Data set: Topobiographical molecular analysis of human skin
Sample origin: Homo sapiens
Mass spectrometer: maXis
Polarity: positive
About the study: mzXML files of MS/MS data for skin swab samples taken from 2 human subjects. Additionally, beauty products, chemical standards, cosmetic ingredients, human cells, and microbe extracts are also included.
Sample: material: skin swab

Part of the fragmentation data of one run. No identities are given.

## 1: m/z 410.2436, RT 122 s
m/z (Th)  intensity
120.086  7
129.102  12
136.058  8
143.112  7
155.120  8
175.120  7
186.075  7
187.150  7
193.096  7
211.091  7
220.110  7
233.185  7
243.147  8
244.096  8
247.062  7
250.134  7
274.114  7
277.131  8
281.100  14
293.119  8
308.689  7
364.711  7
386.162  7
388.216  8
389.121  7
389.160  7
401.700  8
407.722  11
410.246  100

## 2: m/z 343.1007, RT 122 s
m/z (Th)  intensity
95.047  4
105.033  23
106.036  10
109.028  6
138.054  4
141.115  5
155.076  5
163.074  100
164.078  10
178.062  4
181.049  15
193.053  5
199.060  7
295.070  4
325.090  7

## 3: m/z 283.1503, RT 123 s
m/z (Th)  intensity
110.071  8
111.009  9
115.057  7
119.086  8
123.986  8
125.989  9
128.066  10
129.100  7
131.103  8
136.059  8
139.074  8
149.096  9
151.034  8
155.105  8
177.114  8
179.101  8
181.049  7
185.159  8
189.040  9
197.081  8
201.126  18
203.022  7
206.091  14
214.116  7
221.007  10
221.223  8
231.140  9
240.969  7
246.113  10
257.189  7
265.136  14
265.176  7
266.106  8
268.124  8
281.145  26
283.152  100

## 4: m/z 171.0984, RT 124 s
m/z (Th)  intensity
95.082  3
106.991  3
109.028  4
109.067  6
110.031  6
111.009  12
112.042  3
123.080  4
125.061  8
126.032  6
127.035  3
127.112  3
133.059  4
137.028  3
138.042  3
139.037  3
140.040  3
141.054  52
142.057  8
151.040  13
151.074  4
152.043  3
152.077  2
152.109  3
153.087  2
154.028  3
155.036  3
155.101  5
166.953  3
169.047  40
171.098  100

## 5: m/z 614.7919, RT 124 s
m/z (Th)  intensity
117.070  5
149.059  6
207.096  5
226.087  5
228.136  5
240.124  5
259.102  7
267.120  5
272.186  9
295.121  5
297.129  5
297.169  6
299.145  8
337.106  11
353.174  5
354.169  6
357.212  6
365.129  7
370.165  5
380.169  7
408.716  5
438.209  5
455.944  5
480.580  5
495.238  6
502.606  6
513.253  5
555.221  7
577.959  5
593.282  5
593.326  5
612.008  6
612.151  6
612.638  6
612.816  10
614.795  100

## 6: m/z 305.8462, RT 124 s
m/z (Th)  intensity
103.045  6
105.030  6
122.036  6
122.077  6
137.059  100
138.063  29
139.067  13
147.043  7
150.066  7
152.043  6
155.071  7
169.066  8
171.102  8
194.949  6
199.042  7
207.062  7
213.093  8
225.081  7
226.060  6
236.066  7
239.130  6
253.099  7
269.092  6
271.835  7
274.121  9
275.086  6
280.141  6
285.109  7
286.112  10
287.166  6
290.074  7
296.160  8
298.093  6
301.166  8
303.123  7
303.673  12

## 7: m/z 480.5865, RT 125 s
m/z (Th)  intensity
102.052  4
129.100  7
140.035  5
144.070  4
183.150  4
186.123  9
209.139  4
218.073  4
225.048  4
226.115  4
251.092  4
253.094  13
255.143  4
296.157  5
323.690  8
328.228  4
343.197  5
347.160  5
352.159  6
364.146  4
392.690  4
420.207  4
436.708  5
467.220  5
471.812  4
472.979  5
474.578  5
474.911  8
475.321  6
478.160  4
478.982  5
479.017  4
480.587  100

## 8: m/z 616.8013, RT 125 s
m/z (Th)  intensity
127.047  2
145.060  5
172.073  4
175.117  3
184.075  2
201.094  3
202.082  3
211.087  2
214.077  2
225.102  3
229.092  7
241.091  5
253.094  6
259.105  3
270.116  3
281.088  3
286.112  7
298.115  3
310.120  2
316.119  3
325.121  4
328.125  3
355.135  4
365.136  3
367.145  3
411.196  3
424.198  2
426.165  3
469.180  3
489.275  5
535.759  2
576.313  4
577.316  3
614.791  3
615.294  10
616.803  100

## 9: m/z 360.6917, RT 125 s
m/z (Th)  intensity
105.032  46
106.036  5
110.071  9
147.083  5
163.074  100
164.078  11
167.068  29
199.069  5
253.090  5
270.138  7
280.129  8
342.202  5
343.155  18
344.158  5
345.132  5
356.188  21
356.439  12
356.688  6
358.179  5
358.205  5
360.694  6

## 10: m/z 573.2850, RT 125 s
m/z (Th)  intensity
115.048  4
156.072  5
202.078  4
241.092  9
252.079  4
259.103  5
261.093  4
266.161  4
286.112  4
287.045  4
291.142  4
297.151  5
298.113  5
314.183  3
337.100  5
365.132  6
371.200  3
373.139  4
404.719  4
415.241  4
415.732  4
418.212  4
423.457  4
431.815  4
475.252  4
477.226  4
489.279  5
491.216  4
501.532  4
516.251  4
522.249  4
530.459  4
562.275  5
569.873  4
573.286  100

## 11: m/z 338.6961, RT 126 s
m/z (Th)  intensity
102.054  9
126.056  4
129.098  7
137.060  4
147.076  11
147.113  4
150.059  4
150.095  3
171.097  4
173.127  3
175.070  17
176.070  3
196.066  4
201.119  3
215.147  5
221.109  3
227.171  5
229.032  3
244.911  4
270.144  8
271.148  4
273.118  4
276.159  3
277.159  3
288.086  3
288.153  5
296.199  4
300.187  3
307.196  3
314.201  3
329.692  12
330.193  16
330.698  4
330.968  3
337.104  55
338.696  100

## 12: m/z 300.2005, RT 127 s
m/z (Th)  intensity
94.039  4
122.036  19
133.085  14
137.059  100
153.069  6
163.074  4
177.108  11
181.061  4
239.149  6
257.249  4
273.110  9
283.173  43
284.176  6

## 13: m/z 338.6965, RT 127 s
m/z (Th)  intensity
130.085  9
171.095  6
173.125  7
175.071  13
193.084  6
196.130  4
200.110  5
204.098  5
215.139  4
226.009  4
227.107  6
240.041  4
252.122  4
258.144  7
259.089  5
270.150  5
276.161  4
277.154  4
278.988  4
279.115  4
280.158  4
295.698  5
297.129  5
305.098  5
305.668  5
321.178  5
323.391  5
323.684  5
323.720  6
324.182  5
328.178  4
329.180  4
329.690  8
336.342  4
337.104  100
338.695  42

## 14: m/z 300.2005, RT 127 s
m/z (Th)  intensity
94.040  12
122.037  12
133.085  12
137.059  100
151.069  6
152.059  11
169.063  5
177.111  11
181.064  8
195.119  7
257.246  6
273.110  11
283.174  27
284.181  4

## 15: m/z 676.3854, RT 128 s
m/z (Th)  intensity
96.071  8
105.035  14
109.028  8
139.044  7
144.993  7
149.060  12
163.077  11
169.056  7
227.101  7
259.123  8
289.110  7
297.136  8
302.098  8
337.102  61
339.108  8
343.151  8
365.134  100
366.139  17
385.203  8
386.157  8
404.127  12
454.150  8
457.226  12
459.440  8
502.926  8
505.556  7
587.037  8
599.263  8
603.231  7
604.064  7
611.005  10
623.427  7
624.778  9
666.680  8
672.833  7
676.380  14

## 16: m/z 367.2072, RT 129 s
m/z (Th)  intensity
110.071  4
175.070  8
185.080  6
186.082  5
270.159  4
304.175  4
347.161  5
365.136  100
367.206  38

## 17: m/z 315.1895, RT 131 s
m/z (Th)  intensity
104.054  6
105.033  26
114.089  6
115.042  6
125.062  5
129.104  16
149.059  100
150.063  11
158.006  5
159.112  44
161.991  5
176.076  5
177.091  9
182.055  11
185.080  8
187.106  47
194.057  6
197.076  12
201.123  8
204.078  5
211.097  6
226.012  5
228.128  7
263.085  14
281.099  20
281.196  8
283.095  5
300.848  5
307.182  6
309.174  7
309.685  6
309.849  6
315.188  37

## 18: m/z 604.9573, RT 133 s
m/z (Th)  intensity
143.118  4
202.081  4
203.141  4
229.119  4
253.102  5
255.116  7
257.092  4
267.115  4
297.154  8
327.125  4
328.145  4
337.099  6
337.154  4
356.145  4
365.135  15
397.144  6
398.146  4
428.193  5
466.197  4
494.735  6
505.203  5
512.245  6
523.243  4
544.941  4
555.264  4
561.759  13
562.259  9
599.287  5
604.957  100

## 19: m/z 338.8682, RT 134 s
m/z (Th)  intensity
129.101  21
130.106  7
143.117  29
147.077  7
171.111  21
172.069  5
173.127  10
175.071  5
272.123  4
281.198  5
299.209  7
317.681  4
329.396  4
332.700  6
336.948  34
337.103  100
337.205  7
338.867  33

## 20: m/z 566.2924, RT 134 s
m/z (Th)  intensity
112.086  6
115.083  7
143.119  2
165.055  3
167.071  4
169.074  2
175.117  3
184.119  2
185.078  4
201.010  2
209.075  2
211.109  3
217.090  2
220.103  3
224.988  2
240.131  2
257.158  2
281.091  3
307.091  3
338.868  2
350.150  2
365.136  3
366.147  3
368.182  2
373.895  2
401.162  3
403.231  3
433.242  2
447.707  2
449.792  2
451.906  2
487.596  2
517.115  3
519.948  2
524.892  2
566.292  100

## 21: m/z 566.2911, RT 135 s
m/z (Th)  intensity
97.075  5
109.028  4
112.086  4
119.047  4
120.079  8
141.101  7
142.096  6
147.044  4
148.058  5
151.078  4
158.101  5
166.055  4
186.086  4
249.111  5
250.084  4
251.124  5
259.072  4
264.180  4
295.168  4
317.101  4
337.109  11
365.133  11
391.254  5
403.219  4
411.683  4
420.724  4
451.915  4
468.841  5
470.228  4
472.793  4
490.573  5
503.988  5
555.263  5
558.862  5
564.232  5
566.292  100

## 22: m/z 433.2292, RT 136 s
m/z (Th)  intensity
105.067  9
122.033  9
127.037  32
132.106  12
133.064  17
137.059  9
151.052  8
157.063  8
165.091  12
183.096  16
185.053  18
202.080  8
203.063  14
229.112  9
231.169  48
232.108  8
232.179  10
239.130  15
256.129  22
257.137  50
274.142  21
284.124  100
285.127  40
295.059  9
298.168  9
302.134  64
303.134  16
357.717  9
406.733  9
412.228  9
415.224  14
416.224  10
418.932  9
424.865  9
425.193  9
433.229  16

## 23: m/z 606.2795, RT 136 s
m/z (Th)  intensity
155.082  10
158.088  5
167.071  4
187.072  4
203.142  5
211.095  4
238.084  5
240.130  5
245.032  4
245.135  4
267.114  5
270.112  5
306.141  6
309.171  4
337.100  5
357.213  8
365.139  8
366.136  8
369.177  4
428.671  4
472.240  13
483.209  6
487.688  4
526.261  4
547.761  5
552.747  4
561.294  4
561.752  18
562.255  11
562.759  8
563.258  8
597.274  6
597.759  5
603.285  4
604.775  4
606.281  100

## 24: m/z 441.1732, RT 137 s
m/z (Th)  intensity
91.050  8
105.037  9
122.080  9
137.056  8
137.096  9
142.006  8
143.115  8
147.047  7
151.036  9
157.107  8
163.071  8
164.081  8
171.104  7
175.040  9
178.094  8
196.052  7
201.120  8
213.119  7
241.136  7
243.023  8
252.100  9
256.131  9
267.125  9
277.111  8
282.108  10
291.114  9
335.799  9
382.242  10
408.230  7
432.133  7
435.674  12
437.152  8
438.248  8
438.667  8
439.221  11
441.171  100

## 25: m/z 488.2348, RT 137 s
m/z (Th)  intensity
95.057  10
114.093  9
120.064  14
129.101  14
148.059  16
153.062  9
187.072  10
201.120  13
243.134  16
244.136  12
251.128  50
252.135  19
257.098  100
258.106  16
258.146  10
271.212  9
341.191  9
343.188  9
349.017  9
357.078  9
373.146  11
413.229  10
419.827  12
442.171  9
449.155  10
471.256  17
479.234  10
480.241  11
482.578  11
483.561  10
484.086  11
485.243  9
485.959  22
486.135  10
486.303  14
488.235  61

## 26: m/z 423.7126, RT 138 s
m/z (Th)  intensity
122.080  6
129.101  8
132.100  25
150.076  4
177.114  4
181.132  5
186.124  9
187.105  5
195.110  5
201.118  5
212.085  4
213.100  4
241.083  4
245.077  4
247.127  29
248.131  8
283.134  6
301.150  8
314.135  5
343.165  6
354.176  4
355.197  5
358.164  12
358.669  8
361.888  4
372.185  8
376.172  13
400.710  6
406.468  4
413.184  4
414.712  8
415.207  6
415.709  4
417.752  4
421.775  13
423.713  100

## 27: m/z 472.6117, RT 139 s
m/z (Th)  intensity
106.049  45
110.064  40
125.065  42
129.101  62
135.045  51
147.074  71
149.058  44
159.090  42
175.074  56
188.133  44
200.153  49
201.123  42
207.016  42
207.062  44
218.158  44
239.155  42
240.132  64
245.182  100
246.194  56
253.022  42
265.176  42
267.070  42
287.071  42
307.091  40
351.174  53
352.140  45
354.715  45
396.727  58
422.929  42
425.029  49
426.177  47
441.173  58
443.841  53
449.266  60
450.872  53
458.221  60

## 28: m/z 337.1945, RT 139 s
m/z (Th)  intensity
102.054  19
122.085  14
128.104  13
129.100  32
130.085  22
141.091  11
143.117  13
147.073  19
147.117  12
173.128  23
199.028  12
201.124  15
202.133  26
243.131  17
270.143  15
271.091  11
317.095  13
318.185  19
328.188  12
331.771  12
332.690  23
332.943  36
333.191  30
335.141  17
337.198  100

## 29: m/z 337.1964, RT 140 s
m/z (Th)  intensity
102.052  25
119.086  26
122.079  31
123.038  25
126.091  29
148.112  25
150.078  29
153.089  25
173.115  26
198.157  28
199.112  28
210.039  28
216.090  27
221.149  25
226.105  25
242.161  34
256.188  25
267.015  25
267.160  39
270.090  35
283.138  34
292.129  25
300.138  28
314.712  28
328.657  36
329.172  25
332.677  31
332.940  31
335.107  26
337.197  100

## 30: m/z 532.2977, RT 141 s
m/z (Th)  intensity
97.044  7
110.071  10
114.089  6
119.048  9
136.075  27
159.094  7
173.124  13
185.162  10
203.058  14
205.118  16
213.159  14
220.106  9
302.136  15
303.127  8
314.206  25
315.211  9
320.142  54
328.186  39
332.182  12
337.099  10
363.080  7
375.970  7
385.244  11
402.110  7
415.215  18
416.215  11
433.228  8
468.292  6
496.291  7
514.286  8
521.728  9
523.594  7
529.271  9
530.248  14
530.758  24
532.296  100

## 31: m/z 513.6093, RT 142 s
m/z (Th)  intensity
101.062  7
114.095  9
117.100  8
120.084  7
129.100  8
152.143  7
159.112  22
171.148  9
186.124  7
199.070  13
203.056  7
211.106  12
225.113  8
251.125  25
253.164  7
267.118  16
275.102  8
285.145  9
297.187  7
299.145  7
323.151  6
335.697  8
353.697  8
422.234  7
426.715  7
436.226  7
438.195  7
471.570  8
486.749  7
498.708  8
504.921  9
509.677  8
510.337  7
511.226  7
511.716  7
513.608  100

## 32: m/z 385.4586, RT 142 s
m/z (Th)  intensity
95.085  9
96.089  6
106.047  8
110.071  7
114.093  5
120.078  6
123.080  13
129.101  11
135.117  9
149.095  28
159.108  8
161.131  6
163.108  8
165.128  7
179.140  7
186.127  6
189.127  11
196.005  5
203.072  7
207.137  100
208.142  13
209.150  5
221.061  5
225.147  27
225.185  5
226.156  8
284.142  6
343.162  6
359.701  5
369.181  7
374.711  5
381.212  5
381.717  5
383.178  7
383.716  5
385.462  9

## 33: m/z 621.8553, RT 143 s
m/z (Th)  intensity
100.072  9
129.101  10
171.078  9
210.091  9
214.114  15
227.072  11
229.119  9
271.144  9
275.096  12
279.122  15
281.136  20
283.115  51
283.151  40
298.131  11
325.169  11
326.107  9
332.663  9
337.105  13
350.795  9
363.194  9
365.133  56
366.140  19
383.771  10
385.736  9
393.112  9
449.665  9
454.756  9
471.246  17
556.078  11
579.446  10
601.616  9
618.268  10
619.291  19
620.307  17
620.326  17
621.854  100

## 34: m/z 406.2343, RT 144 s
m/z (Th)  intensity
102.054  6
106.027  3
129.101  12
147.075  8
168.109  3
171.117  3
173.127  7
175.070  16
176.072  5
196.102  4
209.079  5
215.136  4
225.151  3
227.170  3
240.134  4
243.105  3
243.135  3
245.135  3
250.073  7
258.136  3
260.164  3
270.143  6
288.156  8
315.064  3
315.163  3
348.213  7
400.231  14
400.901  6
401.230  4
403.201  4
406.234  100

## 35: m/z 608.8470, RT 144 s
m/z (Th)  intensity
127.094  6
129.102  9
175.069  6
210.085  6
213.108  8
265.138  16
266.930  6
267.114  13
269.131  14
270.149  13
271.216  7
288.151  10
293.132  8
320.128  6
337.103  12
351.137  8
365.095  8
365.135  29
372.186  8
389.209  8
391.214  7
413.755  7
440.092  6
513.949  7
520.519  7
523.590  7
525.051  7
542.295  7
556.627  6
557.298  8
566.653  7
598.314  6
605.232  7
605.284  6
606.980  10
608.848  100

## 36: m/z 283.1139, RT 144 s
m/z (Th)  intensity
114.069  6
116.063  6
119.084  6
120.081  7
125.098  7
128.066  7
128.986  7
135.080  8
137.056  8
139.109  6
147.080  6
157.125  6
169.097  6
174.000  6
193.085  9
199.073  7
202.066  9
203.073  6
204.996  7
209.117  11
212.035  6
213.090  6
220.115  6
221.155  6
229.119  7
231.083  7
247.121  6
250.065  7
251.119  7
265.140  9
267.121  9
268.081  6
271.037  7
276.166  7
281.134  33
283.115  100

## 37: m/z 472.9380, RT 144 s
m/z (Th)  intensity
110.072  13
129.103  9
130.046  11
143.103  8
162.062  7
169.058  7
192.053  9
197.120  9
210.078  8
217.082  7
227.060  12
234.085  27
235.089  9
243.084  9
245.088  10
245.184  8
252.128  10
259.083  8
271.127  9
277.155  7
284.122  8
296.195  7
313.711  7
343.162  7
386.191  10
412.244  8
414.212  8
414.933  8
418.220  8
450.192  8
470.227  8
470.720  10
470.911  24
471.181  100
471.242  22
472.940  25

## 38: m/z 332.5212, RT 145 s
m/z (Th)  intensity
105.033  15
110.076  7
149.059  100
150.062  11
159.077  5
203.071  4
220.109  4
315.120  9
316.125  5

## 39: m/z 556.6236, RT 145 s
m/z (Th)  intensity
102.052  5
110.074  6
129.101  7
159.113  5
163.075  6
167.068  6
175.072  8
181.082  6
187.104  6
215.139  7
225.122  5
226.115  5
253.092  8
262.093  4
283.116  8
283.143  5
285.157  5
298.144  5
299.139  6
324.161  5
325.193  6
347.147  35
348.151  12
363.142  5
365.136  6
369.188  5
377.157  9
380.147  6
394.183  5
414.241  5
433.229  5
468.213  5
526.282  5
540.270  5
542.204  4
556.625  100

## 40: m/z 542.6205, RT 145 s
m/z (Th)  intensity
96.085  11
129.102  21
130.049  10
131.048  13
137.059  18
139.081  16
149.056  13
151.040  37
159.114  19
163.074  12
175.072  12
186.121  10
187.109  15
191.076  11
200.999  11
203.150  10
244.130  11
253.092  16
281.135  18
283.115  23
283.151  48
284.153  11
313.092  21
329.131  13
337.107  10
347.147  18
438.109  10
439.246  10
480.209  14
485.793  10
496.269  13
500.280  10
523.240  10
527.295  15
539.259  10
542.619  100
